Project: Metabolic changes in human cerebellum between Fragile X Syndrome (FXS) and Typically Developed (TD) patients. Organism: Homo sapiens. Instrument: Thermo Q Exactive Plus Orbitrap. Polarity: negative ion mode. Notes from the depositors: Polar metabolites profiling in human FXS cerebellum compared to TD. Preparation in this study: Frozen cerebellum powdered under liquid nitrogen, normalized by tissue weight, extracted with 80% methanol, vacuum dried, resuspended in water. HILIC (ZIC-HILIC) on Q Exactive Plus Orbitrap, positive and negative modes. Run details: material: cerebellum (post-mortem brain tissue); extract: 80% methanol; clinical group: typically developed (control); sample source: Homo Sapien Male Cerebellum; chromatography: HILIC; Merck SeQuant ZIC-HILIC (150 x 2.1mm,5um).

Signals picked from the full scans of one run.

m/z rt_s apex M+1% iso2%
254.015 500 6.3e5 - -
256.940 500 2.4e5 - -
94.979 503 8.9e5 - -
106.040 504 8.9e5 5 -
131.045 504 7.3e5 6 10
107.035 504 3.5e5 - -
109.040 504 2.8e5 - -
117.927 506 4.1e5 - -
94.979 507 8.0e5 - -
91.021 509 2.3e5 - -
161.045 512 1.9e6 7 -
188.056 513 9.8e6 8 1
91.021 514 2.3e5 - -
104.034 517 1.2e6 4 22
287.982 517 1.0e6 11 3
194.905 519 1.1e6 - -
117.927 519 4.5e5 - -
200.056 519 3.0e5 - -
115.920 519 2.8e5 10 -
100.932 520 5.5e5 - -
168.027 520 4.5e5 - -
306.077 521 8.4e5 11 4
245.971 522 4.6e6 - -
183.970 522 3.3e6 4 3
201.981 522 1.5e6 2 3
74.023 522 5.3e5 - -
227.960 522 4.0e5 - -
184.970 522 3.5e5 - -
143.107 522 3.4e5 - -
382.101 522 3.2e5 17 -
243.977 522 2.7e5 - -
146.038 522 2.5e5 - -
165.959 522 2.3e5 - -
315.081 522 7.8e5 11 3
246.971 522 4.3e5 22 -
214.048 523 5.1e6 5 2
93.033 523 1.3e6 - -
313.974 523 8.4e5 13 3
88.039 523 6.0e5 - -
121.028 523 3.1e5 - -
80.964 523 2.8e5 - -
132.029 523 2.3e5 - -
146.045 525 4.5e7 0 1
128.034 525 3.2e6 5 -
102.055 525 2.7e6 5 -
147.048 525 2.6e6 2 -
104.034 525 9.3e5 - -
94.979 525 7.4e5 - -
349.019 525 5.1e5 - -
174.031 525 3.3e5 - -
219.976 525 3.1e5 - -
174.050 526 2.4e5 - -
273.966 527 3.8e6 - -
343.076 528 2.6e5 14 2
174.040 529 9.6e7 7 1
130.050 529 3.3e6 6 1
93.033 529 1.3e6 - -
96.968 529 4.8e5 - -
175.037 529 4.0e5 - -
112.039 529 3.5e5 - -
115.075 530 6.2e5 - -
182.058 530 4.9e5 - -
156.029 530 4.4e5 - -
274.967 530 3.5e5 23 2
335.003 531 3.4e5 - -
89.023 532 1.0e6 - -
114.018 532 7.3e5 6 -
174.087 532 5.9e5 8 -
244.059 532 5.6e5 7 -
131.081 532 4.1e5 - -
115.002 533 3.8e5 - -
143.975 533 3.4e5 - -
205.960 536 1.8e6 4 40
88.039 536 1.4e6 4 -
129.091 536 7.1e5 - -
146.024 536 2.5e5 - -
132.029 538 1.8e7 4 1
128.034 538 6.8e5 - -
320.988 538 6.3e5 - -
206.958 538 3.7e5 - -
239.115 538 2.9e6 11 1
143.975 539 6.7e5 - -
100.932 539 4.3e5 - -
115.920 539 3.6e5 - -
231.955 539 1.6e6 - -
287.050 539 3.5e5 12 -
89.023 540 9.3e5 - -
339.040 540 6.6e5 15 2
121.028 540 2.7e5 - -
106.040 542 5.3e5 - -
154.011 542 2.9e5 - -
94.979 543 7.4e5 - -
93.033 545 1.3e6 - -
114.933 545 2.3e5 - -
273.038 547 3.5e5 9 -
134.894 549 3.0e5 - -
90.932 549 2.7e5 - -
94.979 551 6.8e5 - -
117.018 557 1.9e6 6 -
147.029 557 7.7e5 7 -
90.932 558 3.0e5 - -
258.039 559 2.6e5 6 1
89.023 561 9.0e5 - -
166.053 561 5.4e5 - -
143.107 562 3.4e5 - -
107.035 562 2.6e5 - -
239.016 570 8.5e5 6 8
106.040 573 5.6e5 6 3
146.024 573 2.5e5 - -
140.011 574 1.6e6 2 -
94.979 574 6.0e5 - -
114.933 577 2.3e5 - -
194.905 578 1.5e6 - -
117.927 578 6.1e5 - -
195.905 578 2.5e5 11 -
96.968 580 3.8e6 - -
106.040 580 7.8e5 - -
107.035 580 3.1e5 - -
114.933 580 2.7e5 - -
80.964 581 2.9e5 - -
432.985 582 5.1e5 19 6
78.958 583 1.5e6 - -
115.002 583 3.5e5 - -
274.873 583 2.6e5 - -
292.924 584 2.9e5 - -
133.991 584 2.3e5 - -
333.060 585 5.0e6 10 3
196.894 586 1.3e7 - -
96.968 586 7.2e6 - -
178.884 586 2.0e6 - -
197.894 586 1.5e6 13 -
176.935 586 1.3e6 - -
194.900 586 6.8e5 - -
198.893 586 3.7e5 - -
259.023 586 3.3e5 8 -
314.906 586 2.4e5 - -
179.055 587 8.1e6 6 1
194.946 587 2.7e6 - -
277.033 587 1.6e6 7 2
161.045 587 3.4e5 - -
278.982 587 2.1e6 - -
279.981 587 2.3e5 15 -
89.023 589 1.3e6 - -
129.091 589 8.1e5 - -
135.029 589 4.6e5 6 -
146.024 589 3.0e5 - -
93.033 590 1.3e6 - -
80.964 590 2.6e5 - -
133.013 591 2.8e7 5 1
115.003 591 2.0e6 4 -
106.040 591 4.3e5 - -
117.927 591 4.0e5 - -
232.939 593 5.4e5 - -
121.028 596 2.9e5 - -
115.075 597 6.1e5 - -
91.021 597 2.7e5 - -
216.928 599 3.2e5 - -
296.820 602 4.4e5 24 7
94.979 605 5.3e5 - -
117.927 605 4.4e5 - -
146.024 605 2.5e5 - -
94.979 613 4.9e5 - -
121.028 613 2.6e5 - -
146.024 613 2.4e5 - -
143.107 616 3.6e5 - -
216.853 618 5.9e5 - -
94.979 618 4.7e5 - -
146.024 619 2.4e5 11 -
89.023 621 9.3e5 - -
117.927 621 4.9e5 - -
259.023 621 4.2e5 7 2
80.964 621 2.6e5 - -
93.033 624 1.3e6 - -
106.040 624 5.3e5 - -
117.927 625 4.7e5 - -
401.061 625 4.1e5 - -
151.037 627 3.6e5 13 -
80.964 627 2.5e5 - -
303.084 627 4.9e6 12 2
403.009 628 3.6e6 20 3
285.073 628 1.2e6 12 2
94.979 628 4.8e5 - -
133.013 631 3.1e5 - -
114.933 631 2.2e5 - -
89.023 632 8.1e5 - -
146.024 632 2.5e5 - -
94.979 635 4.9e5 - -
90.932 635 3.2e5 - -
89.023 638 8.5e5 - -
259.023 640 7.4e5 7 2
117.928 643 5.5e5 - -
94.979 643 4.7e5 - -
146.024 647 2.3e5 - -
94.979 648 4.7e5 - -
121.028 650 2.6e5 - -
146.024 653 2.5e5 - -
89.023 654 8.1e5 - -
117.928 654 5.7e5 - -
90.932 654 3.8e5 - -
96.959 656 2.8e5 - -
94.979 657 4.3e5 - -
115.075 660 6.1e5 - -
143.107 660 3.7e5 - -
80.964 662 2.6e5 - -
96.959 665 1.2e6 - -
94.979 665 4.6e5 - -
96.968 666 6.8e5 - -
106.040 668 7.3e5 5 -
109.040 668 2.8e5 - -
107.035 668 2.6e5 - -
90.932 675 3.9e5 - -
114.933 675 2.3e5 - -
89.023 678 7.8e5 - -
90.932 678 4.1e5 - -
115.075 679 6.3e5 - -
146.024 684 2.4e5 - -
131.081 684 2.3e5 - -
96.968 685 5.8e5 - -
93.033 688 1.2e6 - -
89.023 688 8.2e5 4 7
94.979 688 4.5e5 - -
106.040 689 6.3e5 7 -
117.927 689 5.8e5 - -
143.107 689 3.9e5 - -
131.082 689 3.3e5 7 -
121.028 689 2.5e5 - -
146.965 691 2.6e5 - -
114.933 691 2.5e5 - -
96.968 694 5.3e5 - -
134.893 694 2.3e5 - -
114.933 695 2.5e5 - -
106.040 698 9.0e5 - -
114.933 707 2.6e5 - -
96.968 708 4.4e5 - -
94.979 710 4.4e5 - -
93.033 711 1.1e6 - -
89.023 711 7.0e5 - -
90.932 711 3.9e5 - -
129.091 713 7.1e5 - -
96.968 713 4.3e5 - -
114.933 714 2.5e5 - -
90.932 716 4.2e5 - -
94.979 717 4.6e5 - -
107.035 718 2.6e5 - -
115.075 720 5.0e5 - -
90.932 720 4.0e5 - -
94.979 723 4.3e5 - -
96.968 724 3.9e5 - -
90.932 726 4.0e5 - -
93.033 727 1.1e6 - -
115.075 730 5.2e5 - -
107.035 732 2.3e5 - -
94.979 733 4.4e5 - -
134.894 734 2.4e5 - -
106.040 736 6.5e5 - -
93.033 737 1.1e6 - -
117.927 737 5.0e5 - -
166.053 737 4.9e5 - -
146.965 737 2.3e5 - -
90.932 739 4.4e5 - -
106.040 742 6.3e5 5 3
115.075 742 5.3e5 - -
117.927 745 5.3e5 - -
94.979 745 4.5e5 - -
146.965 746 3.5e5 - -
89.023 748 5.9e5 - -
90.932 748 3.7e5 - -
114.933 748 2.3e5 - -
145.097 750 8.8e5 - -
94.979 750 4.8e5 - -
93.033 752 1.2e6 - -
89.023 752 6.5e5 - -
115.075 752 5.3e5 - -
96.968 752 3.3e5 - -
146.965 755 3.6e5 - -
96.968 756 3.2e5 - -
93.033 758 1.1e6 - -
90.932 758 3.4e5 - -
94.979 762 4.2e5 - -
115.075 764 5.3e5 - -
121.028 764 2.5e5 - -
89.023 765 6.6e5 - -
93.033 766 1.1e6 - -
90.932 768 4.1e5 - -
80.964 768 2.4e5 - -
320.063 769 9.9e5 12 3
302.052 769 2.8e5 14 3
96.968 775 3.0e5 - -
129.091 777 7.0e5 - -
166.053 778 4.3e5 - -
173.104 779 1.6e6 7 -
90.932 779 3.7e5 - -
115.075 781 5.8e5 - -
146.965 781 2.6e5 - -
146.024 781 2.5e5 - -
129.091 785 7.3e5 - -
114.933 787 2.2e5 - -
106.040 790 7.0e5 - -
121.028 790 2.4e5 - -
107.035 790 2.3e5 - -
93.033 791 1.1e6 - -
146.965 793 2.9e5 - -
89.023 795 6.4e5 - -
90.932 797 4.0e5 - -
96.968 797 3.0e5 - -
115.075 798 5.8e5 - -
106.040 806 4.8e5 - -
166.053 807 4.9e5 - -
117.927 807 4.7e5 - -
90.932 810 4.0e5 - -
121.028 810 2.6e5 - -
94.979 811 4.2e5 - -
89.023 813 6.2e5 - -
96.968 813 2.8e5 - -
107.035 814 5.6e5 - -
109.040 814 5.0e5 - -
83.024 814 4.0e5 - -
145.051 814 3.5e5 - -
132.056 814 2.7e5 - -
148.051 814 2.6e5 - -
136.051 814 2.3e5 - -
93.033 816 1.1e6 - -
90.932 816 4.1e5 - -
129.091 817 7.4e5 - -
121.028 817 2.6e5 - -
94.979 822 4.1e5 - -
129.091 823 7.2e5 - -
117.927 823 4.5e5 - -
90.932 825 4.0e5 - -
94.979 827 4.0e5 - -
132.056 827 2.8e5 - -
121.028 827 2.3e5 - -
106.040 829 1.4e6 5 -
107.035 829 4.9e5 - -
145.051 829 2.8e5 - -
146.965 830 2.5e5 - -
93.033 833 1.1e6 - -
94.979 835 4.1e5 - -
117.927 838 4.6e5 - -
90.932 839 4.3e5 - -
106.040 840 1.1e6 6 -
129.091 840 7.6e5 - -
115.075 840 6.0e5 - -
90.932 845 4.3e5 - -
146.965 848 2.8e5 - -
146.024 848 2.3e5 8 -
90.932 851 4.1e5 - -
117.927 854 4.6e5 - -
90.932 856 4.3e5 - -
94.979 858 4.1e5 - -
115.075 861 5.6e5 - -
121.028 861 2.7e5 - -
89.023 862 5.9e5 - -
106.040 864 1.1e6 - -
109.040 864 3.3e5 - -
132.056 864 2.6e5 - -
117.927 867 4.4e5 - -
90.932 868 4.1e5 - -
94.979 870 3.8e5 - -
93.033 877 1.1e6 - -
117.927 877 4.4e5 - -
90.932 877 4.3e5 - -
121.028 877 2.6e5 - -
94.979 881 4.0e5 - -
106.040 883 1.7e6 6 1
107.035 883 6.9e5 - -
132.056 883 3.8e5 - -
145.051 883 3.5e5 - -
83.024 883 2.8e5 - -
148.051 883 2.5e5 - -
122.035 883 2.4e5 - -
136.051 883 2.3e5 - -
89.023 886 5.7e5 - -
146.965 886 2.5e5 - -
129.091 887 7.2e5 - -
90.932 888 4.1e5 - -
94.979 893 3.9e5 - -
146.965 893 2.4e5 - -
106.040 894 1.6e6 - -
93.033 896 1.1e6 - -
90.932 897 4.5e5 - -
107.035 899 6.6e5 - -
109.040 899 6.2e5 - -
115.075 899 5.9e5 - -
89.023 899 5.5e5 - -
132.056 899 3.7e5 - -
145.051 899 3.2e5 - -
136.051 899 3.2e5 - -
122.035 899 2.9e5 - -
148.051 899 2.9e5 - -
106.040 901 1.2e6 - -
94.979 901 3.8e5 - -
80.964 901 2.4e5 - -
129.091 903 7.7e5 - -
90.932 904 3.9e5 - -
115.075 906 5.7e5 - -
146.965 907 2.7e5 - -
121.028 907 2.5e5 - -
117.927 912 4.3e5 - -
121.028 913 2.4e5 - -
